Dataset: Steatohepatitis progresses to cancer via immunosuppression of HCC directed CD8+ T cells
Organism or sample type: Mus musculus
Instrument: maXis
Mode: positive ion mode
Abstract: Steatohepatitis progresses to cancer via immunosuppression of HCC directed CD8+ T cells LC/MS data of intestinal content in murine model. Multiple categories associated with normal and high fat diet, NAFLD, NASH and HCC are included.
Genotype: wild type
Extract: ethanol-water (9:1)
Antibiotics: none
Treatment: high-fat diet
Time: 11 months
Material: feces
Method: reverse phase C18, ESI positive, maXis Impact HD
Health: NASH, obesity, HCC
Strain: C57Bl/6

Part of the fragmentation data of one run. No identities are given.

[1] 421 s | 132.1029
132.1019  100 | 86.0974  44 | 122.0231  9 | 89.9439  8 | 113.0619  6 | 115.9640  6 | 114.9432  5 | 121.9669  4

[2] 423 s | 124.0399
124.0413  100 | 123.0585  38 | 124.0869  34 | 123.0949  9

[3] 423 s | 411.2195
329.2476  100 | 337.2089  32 | 347.2590  26 | 357.2754  25 | 191.1438  23 | 147.1126  23 | 409.3448  17 | 235.1519  16 | 348.2654  16 | 368.7087  16 | 119.0885  15 | 330.2550  15 | 193.0631  15 | 341.0376  15

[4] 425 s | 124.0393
124.0414  100 | 116.9706  7

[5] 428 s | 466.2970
325.2743  100 | 326.2775  16 | 448.3179  11 | 430.3086  10 | 294.2772  10 | 451.2900  5 | 149.0965  5 | 464.3297  5 | 428.3712  5 | 369.3155  4 | 427.3276  4 | 449.3264  4 | 431.3402  4 | 447.3393  4

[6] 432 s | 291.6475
240.1009  100 | 184.0715  26 | 104.1067  12 | 151.1139  8 | 162.9457  8 | 220.9757  8 | 211.0677  8 | 290.1216  8 | 250.9580  7 | 281.1640  7 | 226.0543  6 | 145.1045  6 | 246.1409  6 | 288.1344  6

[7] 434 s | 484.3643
484.3640  100 | 481.3497  11 | 482.3197  10 | 184.0757  10 | 85.0290  9 | 149.0962  9 | 277.2098  7 | 135.1170  6 | 311.2524  6 | 379.1941  6 | 299.2562  5 | 185.0771  5 | 365.1892  5 | 164.0378  5

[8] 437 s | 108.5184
96.0096  100 | 87.0071  83 | 95.0188  56 | 100.0140  51 | 78.0008  40 | 99.0124  28 | 86.0070  23

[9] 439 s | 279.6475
184.0744  100 | 104.1064  47 | 198.9666  39 | 180.9562  34 | 118.9210  30 | 86.1004  24 | 192.9591  24 | 139.0327  23 | 240.1007  23 | 210.9674  22 | 158.0390  21 | 136.9309  21 | 81.0692  19 | 260.1774  18

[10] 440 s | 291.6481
184.0763  100 | 136.9322  55 | 162.9504  39 | 104.1069  38 | 158.0452  33 | 112.9899  33 | 167.0429  24 | 81.0713  22 | 228.0594  22 | 119.0802  19 | 210.9664  18 | 258.0530  17 | 241.1002  17 | 125.0013  17

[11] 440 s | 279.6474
104.1081  100 | 185.0765  64 | 121.1068  39 | 137.1361  35 | 163.0709  33 | 83.0853  32 | 240.0774  32 | 240.1032  31 | 251.1472  29 | 118.9239  28 | 171.9393  27 | 273.1469  26 | 86.0944  26 | 198.0643  26

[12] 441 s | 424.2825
424.2807  100 | 252.2686  56 | 270.2799  16 | 253.2728  7 | 406.2664  4 | 350.2486  4 | 381.2383  4 | 155.0156  3 | 84.0808  2 | 371.2964  2 | 391.2917  2 | 283.2598  2 | 419.1474  2 | 356.9922  2

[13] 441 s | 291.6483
104.1082  100 | 255.0000  84 | 228.9759  81 | 125.0027  67 | 184.0734  66 | 180.0974  56 | 149.0144  48 | 157.8956  46 | 125.0690  43 | 136.9366  43 | 106.1161  41 | 168.9258  41 | 218.1437  41 | 148.0716  40

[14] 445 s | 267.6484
240.0967  100 | 98.9851  35 | 155.0446  18 | 183.0028  17 | 260.1435  16 | 184.0771  15 | 86.0994  14 | 181.0257  12 | 111.0407  12 | 184.0559  11 | 214.1082  10 | 264.1484  10 | 135.9308  10 | 124.0824  9

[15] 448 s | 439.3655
439.3633  100 | 400.1804  21 | 158.0916  11 | 422.3228  10 | 175.1217  7 | 115.0911  6 | 418.1944  6 | 159.0905  5 | 437.2788  5 | 394.7623  5 | 86.1053  5 | 419.3136  5 | 130.0880  4 | 282.2820  4

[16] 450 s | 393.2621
393.2612  100 | 391.2418  19 | 391.2737  11 | 241.1654  9 | 211.1140  8 | 245.2325  6 | 306.1657  5 | 309.1801  5 | 274.9401  5 | 339.2468  4 | 351.0820  4 | 231.0765  4 | 251.1846  4 | 269.1150  4

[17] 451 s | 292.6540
240.1018  100 | 118.9248  34 | 163.0249  23 | 165.0905  22 | 192.9542  22 | 233.1630  21 | 184.0744  19 | 235.1254  19 | 269.9817  19 | 93.0713  18 | 240.0694  18 | 108.0697  17 | 213.9550  17 | 191.9677  16

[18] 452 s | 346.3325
346.3306  100 | 310.2950  9 | 313.3551  9 | 125.0609  8 | 311.3236  8 | 300.2946  8 | 316.9269  8 | 270.1220  7 | 292.3028  7 | 284.3038  7 | 321.1044  7 | 330.3232  6 | 225.2067  6 | 344.3137  6

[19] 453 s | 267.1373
136.9311  100 | 154.9395  96 | 228.9773  93 | 119.0849  57 | 256.1295  48 | 162.0917  43 | 255.8558  34 | 184.0749  32 | 194.9775  31 | 149.0264  30 | 109.1064  27 | 203.1326  27 | 196.9521  25 | 102.9304  22

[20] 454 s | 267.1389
184.0735  100 | 104.1105  24 | 210.9694  24 | 136.9328  22 | 192.9539  20 | 154.9414  20 | 115.0401  18 | 216.9770  18 | 189.9562  17 | 137.0634  16 | 237.8954  16 | 258.0508  16 | 223.1635  15 | 247.1427  15

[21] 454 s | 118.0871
118.0865  100 | 93.9594  6

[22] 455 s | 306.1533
277.1529  100 | 184.0727  90 | 167.0438  60 | 304.2972  60 | 166.0654  38 | 276.8611  37 | 286.1541  37 | 104.1091  35 | 154.9407  32 | 199.9453  32 | 221.9912  28 | 296.0601  28 | 136.9320  28 | 306.1573  28

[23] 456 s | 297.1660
255.9991  100 | 184.0745  76 | 240.1009  56 | 196.9312  49 | 95.0866  47 | 104.1089  46 | 214.9386  43 | 294.1458  43 | 239.2360  39 | 268.1487  37 | 237.9900  37 | 273.0255  32 | 277.1567  32 | 274.0085  31

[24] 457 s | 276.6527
268.1477  100 | 184.0737  86 | 81.0717  79 | 140.0334  64 | 208.9231  64 | 112.9929  57 | 188.9246  57 | 195.0370  57 | 215.1402  57 | 252.9433  57 | 115.0354  55 | 241.0809  54 | 228.9888  52 | 233.9868  52

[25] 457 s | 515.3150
459.2488  100 | 515.3155  76 | 104.1074  35 | 460.2544  25 | 313.2743  11 | 146.9843  9 | 184.0733  6 | 478.3280  6 | 449.1977  6 | 513.3234  5 | 496.3359  5 | 86.0991  4 | 314.2766  4 | 415.2258  4

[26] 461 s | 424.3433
424.3398  100 | 85.0294  12 | 305.6765  5 | 147.1150  4 | 217.1387  4 | 245.2687  4 | 252.0740  4 | 359.2150  4 | 214.1287  3 | 409.3094  3 | 266.9264  3 | 372.7589  3 | 422.7290  3 | 81.0682  3

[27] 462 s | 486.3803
486.3786  100 | 315.2597  12 | 85.0312  9 | 353.2675  7 | 381.2644  6 | 184.0733  6 | 313.2687  5 | 144.1057  4 | 135.1212  4 | 181.1620  4 | 339.2253  3 | 279.2325  3 | 314.2852  3 | 85.1034  3

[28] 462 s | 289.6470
240.1004  100 | 237.9932  22 | 184.0736  20 | 270.9656  19 | 256.0076  19 | 259.0151  18 | 181.0262  16 | 160.0823  15 | 176.0397  14 | 140.9805  14 | 195.0357  13 | 240.0526  13 | 192.9652  12 | 251.1572  12

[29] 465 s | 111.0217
87.0069  100 | 88.0040  67 | 100.0145  38 | 99.0158  30 | 97.0124  22 | 109.0169  22 | 79.9989  18 | 78.0014  15 | 107.0129  15 | 89.0050  13 | 96.0095  12 | 108.0684  10 | 74.9385  10

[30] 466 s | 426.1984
426.1965  100 | 424.3423  44 | 307.1955  9 | 85.0294  9 | 235.9829  4 | 105.0713  4 | 289.1858  4 | 254.9695  4 | 383.2199  3 | 408.1828  3 | 416.3120  3 | 415.2251  2 | 123.0456  2 | 406.8169  2

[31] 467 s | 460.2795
460.2787  100 | 417.2379  42 | 418.2402  8 | 399.2284  6 | 176.9920  5 | 451.2148  4 | 337.2762  3 | 433.2018  3 | 400.2349  3 | 457.2728  3 | 136.9306  2 | 172.9528  2 | 266.2885  2 | 434.2049  2

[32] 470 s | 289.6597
240.1011  100 | 256.0018  89 | 184.0733  54 | 196.9302  41 | 237.9955  41 | 288.1465  39 | 241.1026  38 | 214.9412  35 | 265.2570  30 | 181.0275  26 | 224.1091  23 | 195.9319  21 | 86.0967  20 | 121.0998  20

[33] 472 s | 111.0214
88.0065  100 | 87.0070  89 | 97.0124  53 | 106.0154  51 | 100.0127  50 | 99.0146  34 | 101.0125  25 | 96.0115  21 | 98.0085  17 | 79.0029  15 | 89.0072  12 | 93.0037  12 | 93.0676  11 | 79.0205  10

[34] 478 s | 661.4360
229.1546  100 | 661.4352  48 | 230.1548  24 | 343.2255  12 | 363.2479  7 | 659.3407  7 | 204.1361  7 | 225.1059  6 | 343.1735  6 | 658.4984  6 | 185.1439  5 | 588.4690  5 | 170.0898  5 | 571.4322  5

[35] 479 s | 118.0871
118.0862  100 | 76.9285  17 | 104.9424  12

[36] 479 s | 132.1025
86.0987  100 | 132.1050  78 | 97.0121  15 | 114.0613  10 | 91.0574  10 | 110.0085  6 | 123.9644  5

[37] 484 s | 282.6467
262.1185  100 | 271.1245  69 | 246.9901  54 | 184.0769  53 | 136.9305  33 | 228.9774  32 | 274.0164  23 | 280.1289  22 | 181.0544  21 | 86.0987  19 | 234.1125  17 | 199.0031  17 | 181.1577  16 | 196.8796  16

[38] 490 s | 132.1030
132.1030  100 | 86.0987  55 | 115.9625  13 | 120.0253  12 | 87.1016  11 | 118.9107  9

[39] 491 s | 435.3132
419.3191  100 | 309.2575  60 | 355.2589  40 | 435.3073  36 | 145.1058  35 | 383.2941  35 | 420.3155  33 | 373.2767  31 | 396.7361  24 | 166.9886  22 | 321.2057  21 | 159.1209  20 | 231.1484  19 | 266.2779  18

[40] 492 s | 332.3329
332.3299  100 | 240.2713  35 | 91.0563  10 | 314.2810  9 | 239.2355  9 | 241.2728  6 | 95.0902  5 | 313.2789  4 | 137.1350  3 | 187.0434  3 | 141.1618  3 | 185.8979  3 | 275.2627  3 | 280.2750  3

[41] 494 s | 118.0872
118.0865  100 | 114.0312  8 | 87.0472  8 | 112.9656  6

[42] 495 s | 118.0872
118.0869  100 | 76.9350  10 | 98.0186  6

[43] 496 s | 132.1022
86.0977  100 | 132.0991  74 | 113.9631  13 | 111.0218  10 | 121.9678  10 | 115.9652  8 | 88.0148  6 | 87.0996  5

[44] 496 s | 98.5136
96.0112  100 | 87.0058  88 | 97.0126  69 | 95.0131  57 | 90.9487  42

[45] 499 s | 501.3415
501.3398  100 | 339.2931  19 | 499.3015  12 | 499.3714  10 | 97.0284  9 | 135.1190  7 | 87.0460  6 | 159.0664  5 | 273.1130  4 | 465.3362  4 | 492.2890  4 | 153.1300  4 | 174.1381  4 | 121.0327  4

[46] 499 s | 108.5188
87.0053  100 | 78.0003  68 | 90.0045  26 | 96.0132  23 | 86.0081  17 | 97.0018  14

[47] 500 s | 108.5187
87.0048  100 | 97.0120  78 | 99.0125  35 | 106.0152  34 | 77.9990  32 | 79.9399  29 | 95.0150  28 | 87.0802  27 | 82.9982  23 | 103.0814  19

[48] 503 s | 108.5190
78.0011  100 | 96.0112  100 | 87.0034  89 | 86.0123  68 | 93.8776  34

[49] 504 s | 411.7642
411.7664  100 | 85.0303  41 | 136.9326  35 | 210.9669  32 | 118.9218  30 | 154.9417  24 | 228.9798  23 | 148.0027  21 | 172.9558  17 | 355.2880  16 | 341.2377  11 | 97.0553  10 | 393.2039  10 | 302.9823  10

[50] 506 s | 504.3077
504.3043  100 | 461.2626  98 | 501.3175  24 | 462.2708  20 | 341.3058  16 | 443.2491  14 | 195.0028  11 | 502.3166  8 | 367.3229  7 | 477.2307  6 | 308.9430  6 | 342.2971  5 | 120.9677  5 | 265.1917  5

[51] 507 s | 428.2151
428.2152  100 | 426.3564  18 | 267.1604  5 | 291.2023  5 | 411.3501  4 | 149.0976  3 | 225.1600  3 | 409.3218  3 | 203.0930  3 | 353.2668  3 | 397.6628  3 | 309.2087  3 | 256.7984  3 | 300.2567  2

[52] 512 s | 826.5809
341.3055  100 | 526.3144  90 | 527.3189  24 | 342.3099  22 | 421.2724  20 | 354.3001  15 | 106.0506  13 | 508.3054  9 | 173.0226  9 | 260.0555  6 | 422.2738  5 | 88.0416  5 | 155.0132  4 | 267.2685  4

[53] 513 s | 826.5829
526.3154  100 | 341.3042  90 | 342.3084  28 | 527.3196  23 | 421.2724  17 | 508.3062  14 | 354.3021  10 | 155.0097  10 | 106.0486  8 | 260.0527  7 | 88.0401  6 | 525.2328  6 | 184.0734  5 | 523.3044  4

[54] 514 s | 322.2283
322.2295  100 | 285.1700  49 | 131.0027  43 | 283.2646  39 | 106.0607  36 | 303.1890  33 | 288.1957  32 | 292.1417  30 | 320.2299  21 | 217.1347  19 | 303.1551  18 | 210.9688  17 | 301.1588  16 | 265.2518  15

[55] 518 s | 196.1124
196.1113  100 | 149.0117  37 | 131.0015  31 | 167.0248  13 | 79.0572  7 | 81.0719  7 | 93.0732  7 | 131.0851  7 | 133.0877  7 | 159.1184  7 | 155.9646  6 | 109.1037  6 | 161.0927  6 | 121.1063  5

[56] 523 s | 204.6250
193.1178  100 | 131.0018  72 | 149.0117  65 | 167.0204  35 | 202.1237  31 | 81.0721  16 | 83.0886  11 | 107.0880  11 | 135.1136  9 | 112.9890  8 | 95.0843  8 | 100.0843  8 | 149.1339  8 | 193.8270  8

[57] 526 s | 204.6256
193.1190  100 | 131.0024  41 | 149.0117  30 | 202.1253  22 | 83.0856  16 | 184.1107  12 | 167.0223  10 | 81.0685  9 | 193.0896  7 | 163.9490  6 | 121.1124  6 | 148.9709  6 | 194.1160  6 | 82.0732  6

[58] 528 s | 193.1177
135.0420  100 | 130.9957  34 | 149.1330  33 | 120.0511  26 | 111.9353  25 | 178.9506  20 | 183.1035  20 | 98.9790  19 | 107.0478  17 | 164.9679  17

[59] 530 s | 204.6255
193.1180  100 | 131.0014  52 | 149.0136  45 | 167.0203  23 | 83.0876  15 | 121.1039  11 | 184.1138  11 | 150.0190  8 | 147.0832  7 | 112.9935  6 | 111.1177  6 | 202.1157  6 | 135.1154  6 | 157.9884  6

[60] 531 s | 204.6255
193.1165  100 | 149.0136  37 | 131.0046  29 | 83.0872  10 | 167.0281  9 | 184.1131  9 | 95.0865  7 | 97.1034  7 | 93.0722  6 | 112.9913  6 | 81.0702  5 | 79.0585  4 | 194.1224  4 | 202.1248  3

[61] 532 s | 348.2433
348.2423  100 | 311.1905  24 | 329.1994  20 | 293.1791  8 | 131.0033  8 | 230.1361  7 | 311.2557  6 | 223.0485  5 | 329.2689  5 | 237.2195  4 | 149.0145  4 | 121.1025  3 | 193.1146  3 | 312.1912  3

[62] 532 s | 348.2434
348.2431  100 | 311.1897  33 | 131.0006  11 | 237.2193  9 | 112.0302  6 | 293.1784  6 | 329.2017  5 | 230.1398  5 | 149.0121  5 | 329.2689  4 | 223.0508  4 | 238.2247  3 | 83.0881  3 | 313.1934  3

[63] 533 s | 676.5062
351.2506  100 | 348.2433  26 | 512.3723  16 | 352.2539  14 | 348.7435  11 | 512.8759  9 | 311.1923  4

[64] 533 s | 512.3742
348.2424  100 | 348.7457  48 | 512.3726  18 | 311.1894  16 | 329.2018  9 | 230.1329  9 | 349.2478  7 | 293.1780  5 | 131.0021  4 | 223.0470  4 | 367.2109  4 | 349.7422  4 | 312.1994  3 | 368.7520  3

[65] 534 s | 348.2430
348.2412  100 | 311.1890  34 | 112.0277  18 | 329.1953  14 | 95.0881  11 | 193.1169  9 | 219.2163  9 | 131.0055  8 | 167.0243  8 | 273.0447  8 | 311.2577  8 | 153.9949  7 | 231.1429  7 | 282.1653  6

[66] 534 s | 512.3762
348.2418  100 | 348.7441  40 | 510.3908  36 | 509.3252  17 | 385.2242  12 | 125.0010  10 | 335.3037  10 | 339.3073  10 | 387.3001  10 | 367.2170  9 | 312.1886  9 | 329.1952  8 | 501.3218  8 | 123.0736  8

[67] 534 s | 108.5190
87.0046  100 | 98.0138  47 | 105.0157  43 | 99.9508  38 | 106.0187  35

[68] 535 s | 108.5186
98.5142  100 | 96.0113  23 | 87.0059  22 | 89.5107  20 | 97.5171  15 | 108.5190  11 | 99.5131  7 | 90.5073  5

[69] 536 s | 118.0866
118.0887  100 | 95.9559  12 | 94.9440  9 | 87.0050  7 | 111.9686  5 | 115.9627  5 | 103.9537  4

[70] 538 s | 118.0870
118.0871  100 | 91.0037  8 | 102.0654  5 | 94.9462  4

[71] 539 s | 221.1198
221.1212  100 | 131.0011  29 | 149.0138  24 | 175.0983  16 | 167.0211  14 | 146.0650  7 | 176.0768  7 | 219.1417  7 | 137.9230  6 | 155.0908  6 | 117.0721  6 | 95.0833  6 | 149.0521  5 | 169.0720  5

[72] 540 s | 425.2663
425.2651  100 | 422.7627  20 | 367.1953  7 | 423.2720  6 | 422.2814  6 | 368.1984  5 | 331.2195  4 | 153.0958  4 | 157.0781  3 | 326.2641  3 | 147.1262  3 | 307.2170  3 | 130.0973  3 | 192.1543  3

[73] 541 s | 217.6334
197.1193  100 | 206.1258  54 | 131.0029  52 | 149.0114  41 | 167.0246  29 | 95.0864  15 | 81.0716  8 | 161.1390  7 | 123.1157  7 | 135.1187  6 | 137.1292  5 | 121.1014  5 | 207.1711  4 | 83.0873  4

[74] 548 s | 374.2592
374.2585  100 | 337.2061  17 | 149.0131  14 | 263.2380  12 | 131.0025  10 | 112.0277  9 | 264.2428  7 | 337.2749  7 | 319.1907  6 | 81.0717  6 | 243.1430  5 | 338.2068  4 | 197.1195  4 | 223.0482  4

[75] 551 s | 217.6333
197.1202  100 | 206.1254  56 | 131.0023  39 | 149.0122  36 | 123.1181  9 | 167.0219  7 | 109.1009  6 | 119.0004  6 | 95.0868  5 | 112.9908  5 | 83.0881  4 | 133.0977  4

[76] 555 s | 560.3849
383.2452  100 | 383.7470  50 | 263.2375  50 | 557.3795  43 | 411.2036  42 | 384.2472  41 | 335.1660  32 | 409.2032  23 | 337.2768  22 | 245.2258  20 | 558.3832  20 | 413.2010  19 | 384.7440  16 | 334.1687  13

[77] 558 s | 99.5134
97.0102  100 | 87.0047  38 | 88.0061  30 | 96.0118  14

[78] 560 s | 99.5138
97.0109  100 | 87.0052  40 | 78.0035  16 | 96.0041  14

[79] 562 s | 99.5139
97.0109  100 | 87.0115  38 | 96.0116  27 | 79.0209  21 | 88.0049  20 | 98.0092  17 | 78.0025  15 | 93.0009  8

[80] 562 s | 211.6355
200.1257  100 | 167.0219  26 | 151.1449  20 | 131.9540  16 | 112.9931  16 | 195.1276  14 | 114.0691  11 | 142.0566  11 | 130.0881  11 | 191.1176  11 | 131.0015  10 | 149.0085  10 | 121.1005  9 | 134.0376  9

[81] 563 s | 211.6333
200.1255  100 | 149.0135  38 | 131.0012  29 | 191.1191  14 | 95.0880  9 | 93.0741  9 | 121.1002  8 | 84.9624  7 | 153.1285  7 | 154.9324  7 | 163.1505  7 | 167.0201  7 | 133.0884  7 | 209.0229  6

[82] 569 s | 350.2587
350.2585  100 | 231.1431  20 | 112.0283  12 | 331.2134  11 | 223.0482  11 | 313.2748  10 | 239.2377  7 | 313.2049  7 | 85.1027  6 | 149.0136  6 | 131.0015  5 | 295.1928  5 | 83.0869  3 | 332.2240  2

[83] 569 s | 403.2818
403.2802  100 | 401.2847  22 | 350.2581  18 | 172.9581  9 | 298.2747  8 | 351.2617  8 | 173.0886  7 | 117.0260  7 | 236.1354  7 | 343.0802  7 | 350.7519  6 | 359.2709  6 | 398.7367  6 | 401.1911  6

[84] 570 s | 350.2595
350.2591  100 | 313.2738  35 | 112.0296  27 | 223.0485  15 | 239.2377  15 | 331.2163  14 | 231.1434  13 | 313.2047  9 | 331.2856  8 | 131.0026  6 | 314.2743  5 | 85.1017  4 | 314.2071  4 | 109.0984  3

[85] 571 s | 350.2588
350.2583  100 | 112.0293  31 | 231.1449  14 | 223.0496  14 | 313.2741  12 | 313.2071  12 | 331.2195  12 | 149.0125  10 | 239.2401  9 | 131.0023  6 | 295.2003  5 | 314.2817  4 | 257.2499  4 | 95.0889  4

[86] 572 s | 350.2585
350.2592  100 | 231.1443  28 | 112.0278  23 | 331.2133  16 | 313.2038  15 | 223.0500  14 | 348.2581  9 | 239.2342  7 | 131.0025  6 | 314.2776  5 | 121.0319  5 | 85.0980  4 | 313.2755  4 | 331.2761  4

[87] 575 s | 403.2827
403.2825  100 | 184.0741  8 | 95.0857  6 | 166.0876  6 | 120.0832  5 | 298.2566  5 | 401.3062  5 | 222.9608  3 | 401.2555  3 | 283.2375  3 | 171.1094  3 | 215.1017  3 | 313.2296  3 | 107.0925  3

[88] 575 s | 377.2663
377.2672  100 | 311.1872  49 | 375.2648  15 | 312.1889  9 | 355.2792  7 | 315.9483  7 | 210.1265  5 | 168.0450  4 | 193.1632  4 | 277.2081  4 | 187.0352  4 | 359.2412  4 | 123.1156  4 | 227.9971  4

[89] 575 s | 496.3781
494.3610  100 | 496.3726  80 | 322.3454  57 | 453.3314  24 | 340.3560  22 | 323.3482  18 | 371.2644  11 | 184.0733  10 | 478.3690  9 | 420.3221  8 | 476.3487  7 | 142.0288  7 | 362.2650  7 | 155.0096  6

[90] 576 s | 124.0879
124.0884  100 | 90.9483  8 | 115.9634  8

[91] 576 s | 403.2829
403.2848  100 | 401.2862  34 | 120.0822  25 | 166.0861  20 | 311.1878  18 | 350.2478  13 | 298.2781  11 | 166.9876  11 | 233.0370  9 | 125.0012  9 | 136.1158  8 | 181.0869  8 | 278.2037  8 | 148.0084  8
